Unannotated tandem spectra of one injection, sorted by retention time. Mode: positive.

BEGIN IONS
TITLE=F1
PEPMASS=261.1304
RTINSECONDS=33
97.0301 12
97.9682 9
98.9821 10
105.0720 11
112.9878 13
113.0090 11
113.9640 11
116.0787 11
127.0559 11
127.9785 10
129.0601 10
133.0605 26
135.1159 10
145.9245 11
146.9613 10
147.0794 11
149.1259 11
155.0035 12
162.9375 11
168.9211 10
172.9884 10
173.0904 10
177.9728 10
185.0775 10
190.8905 10
197.1235 20
197.1671 9
202.0310 11
204.9715 9
216.9781 11
221.0582 10
222.8884 11
235.9782 11
240.9045 10
249.8749 11
261.1312 100
END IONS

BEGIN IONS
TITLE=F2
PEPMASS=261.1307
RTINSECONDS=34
100.9935 8
105.0736 7
108.0482 9
109.0920 9
114.9805 8
123.8854 7
129.0307 9
129.9853 7
136.0695 15
137.0591 6
143.9241 6
147.0770 6
150.9861 7
151.0374 7
156.9622 7
160.9362 6
164.9098 7
166.9197 10
168.9211 7
170.9422 6
174.9915 8
179.0112 11
179.9379 6
182.9769 7
184.9666 7
191.9713 7
193.0800 7
195.9771 7
196.9216 6
205.1593 9
213.9436 6
222.0006 8
223.0249 7
226.0002 6
231.8588 7
261.1310 100
END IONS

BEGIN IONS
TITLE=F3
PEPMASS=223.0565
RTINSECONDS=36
96.9341 11
97.9729 14
100.9316 10
101.9486 8
103.0534 10
105.0689 11
107.0584 25
108.0673 64
109.9711 9
113.9682 10
117.8845 9
118.0421 9
127.9852 9
131.0586 10
132.0649 9
142.9551 10
144.0647 9
146.0686 11
158.0548 9
160.9442 10
161.1258 11
165.0374 9
168.0541 14
168.9882 9
169.8679 12
170.0650 12
171.0727 9
178.0948 10
179.0662 9
184.0809 9
184.1699 11
185.0803 75
186.0896 100
187.0903 30
207.1399 10
221.0558 24
END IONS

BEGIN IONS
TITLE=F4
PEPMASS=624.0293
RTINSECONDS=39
269.9341 1
289.9404 1
331.9530 2
351.9598 2
393.9706 4
413.9732 2
415.9717 3
455.9861 3
457.9836 1
475.9922 3
477.9892 8
540.0040 18
541.0082 2
558.0164 6
622.0295 100
624.0371 3
END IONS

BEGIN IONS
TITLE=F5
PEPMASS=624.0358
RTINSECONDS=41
269.9354 1
289.9380 1
290.9268 1
331.9522 2
333.9452 1
351.9595 1
373.9601 1
393.9698 4
413.9746 2
415.9724 2
455.9850 4
475.9921 3
477.9872 7
540.0049 14
541.0057 1
558.0139 5
622.0295 100
624.0334 4
END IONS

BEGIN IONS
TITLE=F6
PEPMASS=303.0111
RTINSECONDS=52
107.0593 12
108.0681 32
145.0158 3
149.0020 3
150.9909 3
154.0027 3
158.0678 3
159.0788 10
159.1110 3
160.0869 4
169.0638 7
170.0720 8
173.8790 3
185.0178 4
185.0817 57
185.7946 3
186.0890 100
187.0924 20
187.1238 3
189.1230 3
189.1700 3
198.9685 3
199.1620 4
204.0323 14
205.0320 7
206.0279 9
219.0427 7
221.0573 49
222.0577 14
223.0559 17
235.8731 4
237.0387 3
241.1943 3
248.9548 3
278.9902 3
289.8883 3
END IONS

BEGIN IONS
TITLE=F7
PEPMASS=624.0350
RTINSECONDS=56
269.9359 2
287.9456 1
292.9177 1
311.9474 1
331.9560 4
349.9677 1
351.9601 2
352.9443 1
353.9579 3
393.9693 5
413.9742 3
415.9713 3
455.9866 5
457.9853 1
475.9924 4
477.9875 6
478.9878 1
540.0045 15
541.0089 2
558.0141 5
622.0291 100
624.0293 3
END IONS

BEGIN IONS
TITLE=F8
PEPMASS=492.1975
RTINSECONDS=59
152.0374 9
170.0504 17
172.0450 84
188.0554 29
190.0546 100
191.0583 10
206.0664 9
208.0641 62
209.0672 11
226.0770 13
245.1060 8
265.1217 44
265.9852 10
266.0316 21
267.0396 11
283.1324 72
284.0067 15
284.0428 46
284.1319 15
285.0440 8
285.1280 83
286.0454 12
286.1300 21
301.1418 14
302.0514 56
303.0552 14
303.1389 75
303.1952 11
304.1402 17
305.1633 8
332.2129 9
379.1149 50
380.1223 14
397.1240 57
397.1971 7
399.1356 13
END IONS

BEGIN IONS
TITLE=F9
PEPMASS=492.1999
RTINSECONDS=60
136.0717 7
152.0349 13
170.0499 9
172.0449 73
173.0463 9
184.9451 6
190.0550 100
191.0594 16
206.0680 11
208.0661 52
209.0675 8
265.1224 19
266.0313 34
266.1252 7
283.1342 51
283.9973 6
284.0414 46
284.1388 6
285.0461 13
285.1281 70
286.1365 7
301.1060 6
301.1429 30
302.0524 42
302.1458 9
303.0515 11
303.1401 84
304.1422 18
321.1459 8
379.1164 59
380.1180 9
389.9771 6
397.1261 34
397.1998 6
398.1345 6
452.2853 8
END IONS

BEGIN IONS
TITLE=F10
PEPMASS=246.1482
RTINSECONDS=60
93.9977 7
96.0792 17
108.9593 7
112.0370 6
114.0510 6
114.0911 14
120.0802 7
133.0630 19
133.0812 7
136.0736 100
139.9434 7
142.0685 29
151.0761 95
151.0994 7
152.0380 40
152.0803 9
153.0723 7
154.0805 12
159.0009 7
160.0479 10
160.0812 25
170.0495 69
171.0503 10
175.0258 7
183.8573 7
188.0606 29
192.1091 7
193.1436 7
196.9217 7
199.1111 12
204.9924 7
206.0696 22
212.9041 7
220.0771 7
221.9976 10
230.1158 6
END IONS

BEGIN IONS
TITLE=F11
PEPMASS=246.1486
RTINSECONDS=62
62.0421 5
96.0812 13
98.0627 5
105.0714 5
114.0897 20
115.0932 5
128.9495 7
131.0427 6
133.0660 27
136.0732 99
142.0690 25
148.0041 5
151.0757 100
151.1127 5
152.0376 22
152.0763 9
152.8260 6
153.0430 5
153.0738 6
156.9970 7
160.0819 21
165.9632 5
170.0466 41
171.0520 15
181.0220 5
188.0587 40
192.1228 5
198.8986 5
199.1154 20
199.9990 5
203.9887 5
206.0656 11
217.1303 5
221.9999 10
223.9987 5
233.1014 5
END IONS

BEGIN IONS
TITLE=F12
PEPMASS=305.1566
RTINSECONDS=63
58.9289 8
76.9661 7
104.0384 8
114.0894 11
114.1146 10
133.0655 24
138.9832 8
142.0671 32
145.1116 8
151.0748 100
152.0369 18
152.0808 14
152.0994 9
153.0729 15
159.0534 7
160.0809 57
161.0822 8
170.0481 37
172.0451 11
178.0054 7
185.7838 8
186.0849 9
188.0582 28
188.1021 7
190.1113 13
190.1824 7
192.0538 7
199.1135 48
206.0228 7
206.0772 14
208.0706 10
210.1186 13
230.1668 7
246.1553 7
283.1269 10
305.1565 90
END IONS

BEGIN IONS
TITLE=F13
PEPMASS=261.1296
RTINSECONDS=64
109.9845 13
112.0768 12
114.0956 11
115.0934 11
115.9630 10
121.0652 13
124.0734 12
129.9331 11
130.0464 13
131.9752 10
137.9680 10
140.9987 11
144.1267 11
157.9823 19
158.0040 12
159.0621 11
165.0042 16
165.9887 10
170.0700 12
177.0854 10
179.0163 16
179.1041 12
183.0752 14
186.1145 10
187.0404 12
187.9930 13
188.0312 20
188.0666 10
192.0152 10
196.9187 11
200.9967 13
206.0942 10
212.0390 15
240.0874 10
258.8587 12
261.1290 100
END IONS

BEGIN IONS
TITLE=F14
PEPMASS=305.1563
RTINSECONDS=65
93.0711 5
96.0788 8
97.0613 6
114.0888 13
133.0669 29
142.0699 28
144.0027 6
151.0757 98
152.0355 13
152.0798 11
156.0367 5
160.0802 29
162.0791 5
170.0476 24
171.0579 6
172.0474 7
173.8783 5
184.1833 5
188.0588 14
190.1035 5
190.1714 5
192.1144 5
194.0506 5
195.0625 5
195.1125 7
199.1131 46
200.1142 6
210.1223 5
217.1389 5
236.0757 6
238.1325 6
246.1396 5
265.1153 9
283.1351 7
301.1368 6
305.1560 100
END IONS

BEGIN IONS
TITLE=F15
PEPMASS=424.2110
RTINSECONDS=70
72.9533 2
79.0748 2
105.0872 2
133.0696 2
147.0263 2
152.0390 6
152.0642 3
170.0470 7
188.0610 8
191.9079 2
198.0430 89
199.0475 7
200.0435 2
206.0685 5
216.0537 100
216.1268 2
217.0561 10
218.0479 4
234.0650 33
235.0683 5
235.7369 2
236.0758 2
252.0728 2
256.1285 2
280.0904 2
283.1259 4
292.1027 2
301.1321 2
310.0320 2
311.1275 19
312.1311 4
323.2422 2
329.1340 6
329.2090 2
330.1410 3
377.7949 2
END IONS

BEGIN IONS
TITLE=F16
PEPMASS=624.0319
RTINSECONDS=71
125.9907 1
269.9347 1
274.9307 1
287.9438 1
289.9439 2
290.9247 1
309.9489 1
329.9541 1
331.9521 4
353.9507 1
393.9700 4
413.9749 3
415.9688 3
433.9807 1
455.9894 3
457.9803 1
475.9930 4
477.9900 9
540.0059 16
541.0077 3
558.0159 6
622.0289 100
624.0353 4
END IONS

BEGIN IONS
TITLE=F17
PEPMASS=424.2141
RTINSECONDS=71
79.0005 3
115.8774 3
152.0378 5
170.0493 10
170.7940 3
182.0611 3
186.2230 3
188.0589 4
198.0434 100
199.0471 8
201.0488 3
206.0679 5
216.0540 96
217.0602 12
218.0587 6
222.0018 4
232.0282 3
234.0640 32
235.0725 6
235.9658 3
236.0734 5
241.0493 3
301.1057 3
301.1402 4
301.9686 4
307.1442 4
311.1259 23
312.1347 6
313.2090 4
314.2087 4
327.2031 3
329.1411 9
330.1404 6
331.2198 5
332.2201 4
335.1678 5
END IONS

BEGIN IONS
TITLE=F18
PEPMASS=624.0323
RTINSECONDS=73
269.9350 1
274.9307 1
287.9451 1
289.9441 1
290.9287 2
291.9363 1
292.9233 1
311.9511 1
329.9621 1
331.9534 3
333.9496 1
351.9588 2
352.9383 1
353.9595 1
373.9627 1
393.9696 4
411.9821 1
413.9744 2
415.9731 2
455.9843 6
475.9931 4
477.9887 7
478.9907 2
540.0060 16
541.0101 2
558.0154 6
622.0298 100
624.0352 4
END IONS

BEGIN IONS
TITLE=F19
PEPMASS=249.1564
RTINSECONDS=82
91.0533 7
96.0769 8
103.0696 7
114.1019 7
115.9592 14
116.9734 9
117.9860 6
133.9688 7
136.0742 100
137.0739 17
140.0398 8
154.0843 7
156.9906 11
160.9569 7
168.0001 7
174.1380 7
177.1597 7
178.0948 7
184.0459 8
184.9585 8
186.9263 7
189.1259 8
190.9427 8
193.0800 18
195.1127 6
196.9411 9
196.9690 8
198.0277 9
200.8996 7
201.8700 7
204.9999 7
219.8629 8
224.8781 8
225.8569 7
226.0511 8
233.1530 8
END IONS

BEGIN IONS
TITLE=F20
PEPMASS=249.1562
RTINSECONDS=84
97.9899 9
115.9571 32
121.0391 11
123.0770 10
124.0403 9
131.9787 9
133.0972 9
133.9686 18
135.1090 13
136.0750 100
137.0728 18
137.8561 9
138.0826 9
145.1045 8
146.9324 11
151.9083 9
154.0779 8
155.0926 10
156.1067 10
156.9829 9
158.9783 10
160.9872 8
172.1085 11
173.9230 9
178.9793 10
186.0035 9
188.0286 8
189.0713 9
196.9264 10
197.9438 9
200.0131 10
200.8827 12
202.1666 8
203.8801 11
207.0256 9
217.1216 11
END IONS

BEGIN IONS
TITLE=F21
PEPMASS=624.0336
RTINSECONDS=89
125.9929 1
269.9358 2
289.9427 2
291.9392 1
331.9551 2
351.9615 3
352.9472 1
353.9532 1
393.9692 5
413.9749 2
415.9737 2
455.9855 4
457.9821 1
475.9925 5
477.9871 8
478.9870 2
494.0032 1
540.0048 17
541.0093 2
558.0148 6
559.0187 1
622.0297 100
624.0328 3
END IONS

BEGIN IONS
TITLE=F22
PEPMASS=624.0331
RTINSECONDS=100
125.9928 1
289.9425 1
291.9378 2
329.9585 1
331.9509 2
349.9665 1
353.9558 1
393.9688 4
395.9650 1
413.9766 3
415.9742 3
455.9855 3
475.9919 4
477.9888 7
540.0053 15
541.0092 2
558.0154 5
622.0287 100
624.0299 4
END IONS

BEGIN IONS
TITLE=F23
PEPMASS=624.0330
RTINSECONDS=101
125.9909 1
269.9355 1
274.9295 1
287.9509 1
289.9431 2
291.9367 1
331.9518 3
333.9474 1
351.9577 2
353.9532 2
373.9630 1
393.9686 4
413.9751 2
415.9691 3
455.9863 4
457.9843 2
475.9902 4
477.9894 7
540.0057 15
541.0095 2
558.0146 5
622.0286 100
624.0318 3
END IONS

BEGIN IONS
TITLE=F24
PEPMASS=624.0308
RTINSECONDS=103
269.9371 2
289.9417 2
311.9453 1
331.9525 3
349.9697 1
351.9606 2
373.9665 1
393.9688 4
413.9744 3
415.9710 3
455.9875 4
457.9799 1
475.9924 4
477.9882 8
478.9833 2
540.0045 15
541.0069 3
558.0175 6
622.0290 100
624.0309 3
END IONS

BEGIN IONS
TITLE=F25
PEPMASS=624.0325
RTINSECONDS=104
125.9913 1
204.9733 1
245.9354 1
269.9377 1
287.9458 1
289.9430 2
290.9262 1
291.9365 1
309.9471 1
331.9517 2
351.9588 1
352.9448 1
373.9638 1
393.9691 5
413.9741 3
415.9719 4
455.9867 5
457.9831 2
475.9927 5
477.9881 9
478.9890 1
540.0050 16
541.0056 3
558.0153 6
622.0287 100
624.0319 3
END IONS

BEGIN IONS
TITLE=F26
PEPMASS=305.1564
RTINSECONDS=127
97.0613 5
105.0668 6
121.1027 6
128.9855 5
131.0878 7
135.1250 5
136.1134 6
137.9559 5
141.0647 5
147.0214 6
161.1358 6
170.0409 5
172.0411 17
172.8602 5
173.1320 7
173.8704 6
175.1465 6
180.9924 6
183.1085 6
185.9680 8
186.0738 5
186.8881 5
191.1045 6
193.9675 6
205.1620 6
209.0035 7
217.8534 6
223.0187 5
226.8924 6
243.2112 6
245.8925 5
247.9147 6
263.8976 6
264.0203 6
287.8680 6
305.1552 100
END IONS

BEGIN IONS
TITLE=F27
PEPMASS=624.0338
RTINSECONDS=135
267.9397 1
269.9366 1
287.9478 1
290.9302 1
331.9533 2
351.9561 1
352.9459 1
393.9711 4
413.9757 2
415.9714 2
455.9885 3
457.9830 1
475.9911 4
477.9876 6
540.0043 15
541.0087 2
558.0159 6
622.0294 100
624.0300 3
END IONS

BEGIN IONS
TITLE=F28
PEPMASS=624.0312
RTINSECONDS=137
269.9355 1
274.9326 1
287.9471 1
289.9442 2
290.9293 2
291.9392 1
331.9519 3
351.9588 3
352.9435 1
353.9571 1
373.9617 1
391.9763 1
393.9700 4
413.9743 2
415.9720 2
416.9589 1
455.9888 5
475.9919 5
477.9888 7
478.9863 2
540.0043 16
541.0068 2
558.0142 7
622.0292 100
624.0345 3
END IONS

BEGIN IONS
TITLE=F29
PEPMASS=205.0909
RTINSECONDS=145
100.9305 10
100.9919 49
101.9927 9
108.0357 10
109.0638 9
113.0333 21
117.0357 10
118.9986 27
120.0822 9
124.9918 17
125.9603 12
126.0454 37
127.0603 10
128.9403 12
130.0487 15
130.9843 10
135.0515 12
139.0505 33
143.0008 17
145.0168 100
146.0140 10
152.0514 9
161.0158 12
161.0634 83
162.0657 9
163.0265 38
169.0217 9
183.0785 16
184.9989 9
187.0298 12
189.0431 49
190.0476 10
191.0496 9
193.0854 9
200.8684 11
205.0922 19
END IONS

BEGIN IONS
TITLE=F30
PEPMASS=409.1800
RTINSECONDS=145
101.0554 9
102.0529 11
109.1086 9
120.0808 9
123.0681 12
129.1074 10
139.0089 9
141.1214 12
149.0602 9
159.1035 9
159.9697 10
166.0373 9
180.9951 9
182.9203 9
184.0695 21
189.0516 9
204.9656 9
206.0298 9
206.0655 9
207.0529 14
210.1315 9
231.9676 10
260.1331 9
273.1183 9
278.1277 9
283.0053 11
285.0152 10
295.1190 20
299.0637 11
322.8276 9
331.2063 9
341.2357 15
359.2411 14
365.1534 12
407.1865 16
409.1824 100
END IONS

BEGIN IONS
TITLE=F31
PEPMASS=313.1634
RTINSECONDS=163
46.0073 13
53.0446 13
92.0524 12
105.0308 25
108.0436 41
119.9488 13
120.9982 13
128.0534 14
130.0133 13
133.0663 100
134.0708 16
135.0822 14
141.0704 14
148.0497 24
149.0563 16
156.0134 19
157.1035 15
167.9650 13
170.0711 12
174.8874 13
174.9163 15
177.0542 28
181.0853 30
182.0077 13
183.0638 20
183.0996 16
184.0416 14
189.1243 13
198.0205 13
227.0517 13
230.0507 13
231.8178 13
249.0216 31
250.0146 21
269.1336 15
287.1554 13
END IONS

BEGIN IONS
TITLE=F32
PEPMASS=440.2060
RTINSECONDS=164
57.9053 3
95.0844 2
97.9746 2
104.1087 3
105.0430 2
109.9893 3
119.0795 4
125.0007 14
125.0941 3
140.0217 2
142.0305 2
149.0975 2
156.0100 3
157.0427 2
176.0458 2
181.0834 3
183.0678 2
184.0740 100
185.0776 13
195.1359 2
233.9532 2
257.1359 4
257.1859 2
258.1380 2
267.1674 2
285.0206 3
286.1109 3
322.9688 3
329.1546 4
338.9695 2
360.9884 2
373.9832 2
376.9980 3
397.9564 3
407.1811 2
434.9957 2
END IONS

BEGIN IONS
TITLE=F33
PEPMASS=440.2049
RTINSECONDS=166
45.9990 4
97.9624 4
118.1460 4
124.9989 14
156.0152 5
157.0197 4
165.0522 5
166.0599 4
166.0956 5
173.1089 4
174.0097 4
184.0215 5
184.0730 100
185.0761 13
189.0715 4
196.0636 4
197.0880 7
213.0812 4
236.9290 4
239.0819 5
251.0391 5
255.8554 5
257.1378 11
269.1161 4
275.0406 4
279.1259 7
283.0694 4
285.0250 6
306.0171 4
329.0761 4
329.1591 7
340.9692 4
347.1949 4
396.1012 4
423.6719 4
437.2407 8
END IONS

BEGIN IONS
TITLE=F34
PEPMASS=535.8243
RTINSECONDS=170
102.0708 23
102.9480 15
117.0912 25
124.0833 57
131.0676 21
133.0868 100
144.0782 20
146.1003 14
154.0988 16
166.0921 20
167.0479 14
175.0492 15
177.1178 65
182.0772 15
187.1029 14
188.1109 15
194.1171 15
199.1313 14
211.0707 17
213.1188 15
221.1389 17
222.1502 15
243.0414 14
251.1277 18
255.1222 15
256.0992 18
262.1215 14
279.1259 37
283.9701 14
284.1611 15
307.1567 15
365.1570 14
395.6673 16
421.2138 16
453.1953 17
525.3006 19
END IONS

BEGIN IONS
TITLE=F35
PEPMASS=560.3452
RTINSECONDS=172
102.0700 41
103.0580 9
111.0734 8
114.9887 10
120.0785 9
124.0828 28
133.0642 12
133.0888 100
144.0796 16
146.0935 9
155.1014 17
156.0143 20
168.1097 13
177.1146 34
178.1165 10
193.0886 9
195.1741 9
199.1302 14
231.0958 13
233.0711 14
245.0747 11
251.1263 9
261.1610 18
279.1337 11
312.0177 10
313.1707 11
315.1457 9
319.1307 9
329.0971 11
329.1616 9
507.2721 9
557.3071 15
557.8024 17
557.8105 14
558.3204 15
558.8106 12
END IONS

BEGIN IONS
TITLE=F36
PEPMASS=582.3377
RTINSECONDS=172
102.0691 9
115.0775 3
122.0615 4
124.0840 12
133.0893 33
139.0816 3
144.0773 10
146.0981 5
155.1017 8
156.0130 7
159.1071 3
166.0921 6
175.0974 4
177.1161 31
178.1200 3
199.1245 4
209.0816 3
210.1146 4
221.1449 5
239.1480 3
243.1294 3
261.1594 4
267.1650 3
279.1510 3
285.0231 7
287.1425 3
293.1435 4
301.2108 3
321.1284 4
337.1717 3
418.1117 3
579.3253 4
579.6411 3
582.3307 100
END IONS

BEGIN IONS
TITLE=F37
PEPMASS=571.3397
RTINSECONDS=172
133.0881 100
144.0806 35
146.0990 43
156.0115 29
166.0912 28
168.1077 19
172.9807 15
177.1133 83
178.1197 20
179.1258 15
184.0764 26
188.1052 16
215.1466 16
221.1423 19
223.1353 24
249.1724 16
263.0922 30
265.1744 16
285.0197 24
287.1477 23
299.1109 15
305.0210 15
309.0824 15
309.1748 15
322.1476 20
327.1398 21
329.1585 47
347.1703 18
379.1003 16
393.2058 15
431.7066 15
479.2592 17
END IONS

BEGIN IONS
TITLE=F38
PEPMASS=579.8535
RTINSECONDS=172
89.0628 8
102.0681 32
111.0734 8
117.0948 15
124.0810 45
131.0707 11
133.0881 100
142.0415 8
144.0773 35
144.0981 10
146.0977 16
149.0020 8
155.1004 26
166.0938 19
175.1004 11
177.1157 65
178.1177 11
221.1405 10
259.0906 8
265.1632 11
293.1362 11
324.1701 9
329.1625 12
335.1486 8
337.1621 14
337.2041 8
347.1668 8
349.1900 10
372.1965 8
373.9319 8
437.2342 9
523.2960 10
525.2971 9
END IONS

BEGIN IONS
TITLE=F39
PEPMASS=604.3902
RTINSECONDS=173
102.0704 32
113.0664 6
124.0851 33
131.0740 8
133.0931 100
134.0992 12
136.0801 7
144.0821 18
146.1007 20
155.1045 12
159.1051 9
166.0950 10
167.1097 6
177.1207 50
178.1230 19
188.1078 9
210.1243 9
221.1513 15
227.0704 6
254.1526 5
263.0935 7
265.1761 7
287.0301 5
287.1626 8
321.1401 6
357.0069 6
381.2122 5
480.2703 6
601.3557 6
601.8651 6
602.3577 6
602.8564 9
END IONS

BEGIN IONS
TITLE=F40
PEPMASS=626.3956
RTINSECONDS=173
102.0731 40
111.0765 9
113.0634 9
124.0863 20
131.0758 11
133.0919 100
134.0952 14
144.0828 22
146.1018 13
155.1062 7
159.1107 8
164.1219 8
166.0957 13
168.1211 9
175.1054 7
177.1191 49
178.1189 9
199.1411 7
210.1307 9
221.1479 18
222.1526 8
232.1366 7
233.0793 7
261.1015 6
287.1577 6
329.1713 7
333.9623 6
343.1887 7
353.9591 6
541.0298 18
559.0547 7
623.0623 66
623.3708 13
623.8697 10
624.0596 39
624.3707 12
END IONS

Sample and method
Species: Homo sapiens
MS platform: maXis
Sample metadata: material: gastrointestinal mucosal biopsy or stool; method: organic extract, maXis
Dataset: Human dataset
